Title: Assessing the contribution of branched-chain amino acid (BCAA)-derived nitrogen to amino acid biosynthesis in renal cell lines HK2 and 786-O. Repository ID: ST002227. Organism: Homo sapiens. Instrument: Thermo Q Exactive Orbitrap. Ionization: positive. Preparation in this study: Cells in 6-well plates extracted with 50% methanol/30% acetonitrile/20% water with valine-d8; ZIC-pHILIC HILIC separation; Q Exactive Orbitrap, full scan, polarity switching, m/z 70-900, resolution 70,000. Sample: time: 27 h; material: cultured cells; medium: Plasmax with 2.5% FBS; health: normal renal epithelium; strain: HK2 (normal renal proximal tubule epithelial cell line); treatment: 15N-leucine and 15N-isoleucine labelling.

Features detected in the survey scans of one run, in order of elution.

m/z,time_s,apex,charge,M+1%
264.158,734,1.2e5,-,-
116.107,734,1.2e5,-,-
84.044,735,1.0e6,-,-
191.066,735,3.6e5,-,-
144.975,735,2.2e5,-,-
256.927,735,1.8e5,-,-
452.842,735,1.8e5,-,-
139.097,735,1.4e5,-,-
436.877,735,1.3e5,-,-
528.837,735,1.3e5,-,-
228.122,735,1.2e5,-,-
244.117,735,1.1e5,-,-
307.082,735,1.0e5,-,-
414.883,735,9.9e4,-,-
142.948,736,1.1e6,-,-
447.066,736,1.1e6,1,11
438.841,736,9.1e5,-,-
460.823,736,5.7e5,-,-
240.924,736,3.8e5,-,-
183.974,736,2.7e5,-,-
188.957,736,2.1e5,-,-
144.047,736,1.9e5,-,-
236.994,736,1.7e5,-,-
482.805,736,1.7e5,-,-
177.957,736,1.4e5,-,-
144.964,736,1.3e5,-,-
578.773,736,1.3e5,-,-
146.974,736,1.0e5,-,-
267.107,736,1.0e5,-,-
98.984,738,1.1e6,-,-
260.010,738,4.2e5,-,-
122.071,738,3.7e5,-,-
324.058,738,3.0e5,-,-
338.900,738,2.1e5,-,-
266.114,739,2.6e5,-,-
190.957,739,1.8e5,-,-
250.987,739,1.4e5,-,-
140.081,739,1.2e5,-,-
353.919,739,1.2e5,-,-
123.964,739,1.1e5,-,-
144.999,739,1.1e5,-,-
433.885,740,2.5e5,-,-
262.143,740,1.6e5,-,-
293.944,740,9.9e4,-,-
358.875,741,3.4e5,-,-
300.982,741,9.9e4,-,-
105.953,743,4.2e5,-,-
121.966,743,2.2e5,-,-
187.998,743,1.8e5,-,-
226.107,743,1.0e5,-,-
550.819,743,9.8e4,-,-
648.795,743,9.6e4,-,-
103.955,744,9.8e5,-,-
392.286,744,1.6e5,-,-
147.977,744,1.3e5,-,-
283.164,744,1.2e5,-,-
176.961,745,5.4e5,-,-
232.190,745,3.6e5,-,-
217.987,745,1.4e5,-,-
580.781,745,1.2e5,-,-
611.024,746,1.6e5,-,-
639.123,746,9.7e4,-,-
423.032,748,2.3e5,-,-
665.036,748,1.2e5,-,-
191.127,748,1.0e5,-,-
589.042,749,5.5e5,1,27
406.005,749,2.3e5,-,-
178.047,749,1.3e5,-,-
275.257,749,1.2e5,-,-
212.080,749,1.1e5,-,-
134.044,750,5.5e5,-,-
177.050,750,5.2e5,-,-
280.164,750,1.7e5,-,-
567.060,750,1.6e5,-,-
159.039,750,9.5e4,-,-
240.141,751,4.9e5,-,-
260.196,751,3.8e5,-,-
260.221,751,2.4e5,-,-
151.032,751,1.6e5,-,-
259.164,751,1.4e5,-,-
478.833,751,1.3e5,-,-
141.091,751,1.2e5,-,-
154.086,751,1.2e5,-,-
135.041,751,1.1e5,-,-
199.032,751,1.1e5,-,-
144.999,753,1.1e5,-,-
291.129,754,2.4e5,-,-
144.976,754,2.2e5,-,-
144.964,754,1.2e5,-,-
144.985,755,5.3e5,-,-
145.979,755,2.3e5,-,-
144.989,755,1.7e5,-,-
458.860,755,1.6e5,-,-
348.027,755,1.4e5,-,-
258.662,758,6.1e5,-,-
86.096,758,3.4e5,-,-
144.977,758,1.7e5,-,-
176.037,758,1.2e5,-,-
134.117,759,1.2e6,1,7
538.081,759,2.1e5,-,-
549.398,759,1.4e5,3,124
380.857,760,2.3e5,-,-
262.906,762,5.3e5,-,-
427.094,762,2.8e5,1,25
172.096,762,2.8e5,-,-
549.620,762,1.4e5,3,115
334.123,762,1.3e5,-,-
128.107,762,1.1e5,-,-
720.506,762,1.1e5,-,-
136.105,762,1.0e5,-,-
664.672,762,1.0e5,-,-
101.107,763,1.6e5,-,-
612.940,763,1.1e5,-,-
705.937,764,9.6e5,-,-
712.931,764,1.8e5,-,-
252.159,764,1.1e5,-,-
706.366,765,1.2e6,-,-
360.882,765,2.1e5,-,-
612.691,765,1.9e5,-,-
630.816,765,9.8e4,-,-
619.194,767,9.8e5,-,-
619.319,767,7.5e5,-,-
158.081,767,2.1e5,-,-
261.036,767,1.8e5,-,-
707.933,767,1.6e5,-,-
550.063,767,1.4e5,3,54
283.018,767,1.2e5,-,-
549.508,767,1.1e5,3,147
664.538,767,9.7e4,-,-
720.932,768,1.4e5,-,-
711.791,768,1.0e5,-,-
707.363,769,1.1e6,-,-
278.099,769,9.8e5,1,12
619.444,769,4.2e5,-,-
706.223,770,1.2e6,-,-
328.075,770,6.7e5,-,-
617.695,770,6.6e5,-,-
287.086,770,3.0e5,-,-
158.044,770,1.4e5,-,-
131.047,770,1.2e5,-,-
372.544,770,1.1e5,-,-
344.227,770,1.0e5,-,-
149.057,772,6.1e5,-,-
408.160,772,3.7e5,-,-
744.080,772,1.9e5,-,-
343.053,772,1.6e5,-,-
538.163,772,1.6e5,-,-
336.139,772,1.6e5,-,-
350.154,772,1.4e5,-,-
409.157,772,1.4e5,-,-
712.503,772,1.4e5,2,96
263.086,773,3.7e5,-,-
102.055,773,1.3e5,-,-
289.256,774,2.5e5,-,-
712.860,774,2.2e5,-,-
611.183,774,1.5e5,-,-
480.841,774,1.1e5,-,-
129.102,774,1.0e5,-,-
705.793,775,3.8e5,-,-
190.049,775,1.8e5,-,-
550.063,775,1.3e5,-,-
237.910,775,1.0e5,-,-
79.021,777,1.1e5,-,-
206.151,778,3.3e5,-,-
382.864,778,2.4e5,-,-
500.815,778,1.2e5,-,-
310.085,780,1.3e5,-,-
188.128,780,1.1e5,-,-
238.037,782,3.1e5,-,-
664.806,782,1.9e5,-,-
713.073,782,1.8e5,-,-
340.080,782,1.6e5,-,-
400.243,783,1.5e5,-,-
746.096,784,3.6e5,1,26
711.788,784,1.8e5,-,-
143.081,784,9.9e4,-,-
156.101,786,1.2e5,-,-
590.088,786,1.2e5,-,-
175.144,787,1.7e5,-,-
251.175,788,2.1e5,-,-
212.060,788,1.9e5,-,-
444.030,788,1.6e5,-,-
300.201,788,1.2e5,-,-
259.092,788,9.7e4,-,-
622.315,789,5.7e5,-,-
712.148,789,2.4e5,-,-
712.005,789,2.4e5,-,-
284.196,789,1.3e5,-,-
664.605,789,1.0e5,-,-
260.185,789,1.0e5,-,-
711.073,791,1.1e6,-,-
306.180,791,1.2e5,-,-
621.316,792,1.0e6,2,91
263.086,792,4.5e5,-,-
613.157,792,3.3e5,1,58
712.788,792,2.7e5,-,-
529.969,792,2.2e5,-,-
713.646,792,1.6e5,-,-
262.896,792,1.3e5,-,-
212.008,792,1.2e5,-,-
